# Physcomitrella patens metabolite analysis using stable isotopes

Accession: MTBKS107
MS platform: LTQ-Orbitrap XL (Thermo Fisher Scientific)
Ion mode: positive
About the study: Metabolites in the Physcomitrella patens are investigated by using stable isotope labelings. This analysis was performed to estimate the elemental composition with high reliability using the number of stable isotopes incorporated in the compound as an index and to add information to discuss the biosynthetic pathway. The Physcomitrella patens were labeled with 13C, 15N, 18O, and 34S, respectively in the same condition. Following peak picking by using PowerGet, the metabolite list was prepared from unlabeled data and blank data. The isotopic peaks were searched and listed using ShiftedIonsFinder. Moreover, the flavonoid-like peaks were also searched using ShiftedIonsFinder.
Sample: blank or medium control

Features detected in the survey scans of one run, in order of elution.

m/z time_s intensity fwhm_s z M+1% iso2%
164.984 431 1.1e4 46 - - -
444.405 431 7.0e3 90 - - -
271.227 431 5.1e3 211 - - -
578.217 431 4.9e3 23 - - -
255.196 431 3.4e3 550 - - -
241.143 431 2.8e3 93 - - -
255.066 434 1.1e4 46 - - -
211.096 434 7.7e3 58 - - -
169.122 434 4.4e3 489 - - -
277.180 434 4.1e3 33 - - -
197.096 434 4.1e3 796 - - -
357.071 434 4.1e3 305 - - -
227.053 434 3.9e3 43 - - -
248.186 434 3.2e3 51 - - -
143.959 434 2.9e3 20 - - -
102.034 436 6.3e3 66 - - -
578.015 436 4.3e3 28 - - -
316.285 436 4.2e3 134 - - -
218.175 436 3.4e3 407 - - -
210.170 436 3.4e3 71 - - -
134.063 436 3.3e3 72 - - -
150.058 436 3.3e3 112 - - -
343.207 436 3.2e3 28 - - -
260.222 436 2.9e3 166 - - -
339.152 436 2.9e3 51 - - -
577.985 436 2.8e3 51 - - -
258.170 436 2.8e3 66 - - -
310.016 439 8.7e3 996 - - -
210.054 439 5.1e3 41 - - -
213.160 439 4.7e3 87 - - -
191.962 439 4.7e3 103 - - -
578.095 439 4.1e3 23 - - -
578.154 439 4.1e3 25 - - -
578.178 439 3.9e3 46 - - -
578.111 439 3.8e3 30 - - -
286.274 439 3.6e3 155 - - -
188.622 439 3.1e3 281 - - -
263.176 439 3.1e3 72 - - -
117.091 439 2.8e3 263 - - -
370.226 441 1.2e4 59 - - -
802.440 441 9.6e3 43 - - -
388.342 441 8.2e3 171 - - -
586.333 441 6.6e3 41 - - -
209.042 441 4.1e3 46 - - -
201.976 441 3.3e3 134 - - -
253.220 441 3.1e3 41 - - -
188.628 441 3.1e3 509 - - -
578.197 441 3.0e3 13 - - -
197.673 441 2.8e3 51 - - -
158.949 444 1.1e4 96 - - -
478.279 444 9.0e3 46 - - -
171.102 444 7.0e3 353 - - -
192.043 444 6.6e3 48 - - -
208.058 444 6.0e3 38 - - -
210.009 444 4.4e3 43 - - -
694.386 444 4.3e3 25 - - -
233.175 444 3.9e3 350 - - -
211.169 444 3.0e3 386 - - -
578.051 444 2.9e3 53 - - -
242.054 444 2.9e3 48 - - -
242.050 446 5.9e3 33 - - -
196.097 446 4.0e3 46 - - -
243.047 446 3.8e3 48 - - -
127.979 449 5.5e3 53 - - -
393.220 449 3.5e3 69 - - -
181.047 449 3.1e3 28 - - -
152.477 449 3.1e3 31 - - -
578.067 449 2.8e3 25 - - -
223.040 451 8.1e3 41 - - -
325.220 451 4.8e3 98 - - -
190.975 451 4.2e3 30 - - -
270.004 454 1.2e4 43 - - -
190.048 457 5.6e3 33 - - -
297.015 457 4.5e3 52 - - -
184.003 457 3.6e3 48 - - -
167.032 459 5.4e3 33 - - -
355.074 459 4.3e3 394 - - -
239.175 459 3.5e3 208 - - -
219.001 462 8.9e3 41 - - -
187.097 462 6.2e3 614 - - -
328.321 464 8.2e3 475 - - -
182.150 464 3.8e3 116 - - -
149.961 467 4.5e3 26 - - -
150.969 467 3.1e3 38 - - -
130.008 467 3.0e3 49 - - -
176.032 469 1.1e4 151 - - -
280.004 469 4.7e3 57 - - -
237.977 472 1.3e4 288 - - -
204.985 472 4.3e3 34 - - -
261.009 475 5.7e3 39 - - -
249.970 475 4.2e3 31 - - -
141.961 485 5.8e3 18 - - -
182.982 485 4.8e3 24 - - -
232.976 485 4.6e3 31 - - -
232.984 485 3.2e3 29 - - -
204.159 495 3.3e3 363 - - -
392.356 498 5.9e3 535 - - -
173.030 509 3.8e3 136 - - -
187.959 509 2.8e3 24 - - -
195.091 511 3.7e3 26 - - -
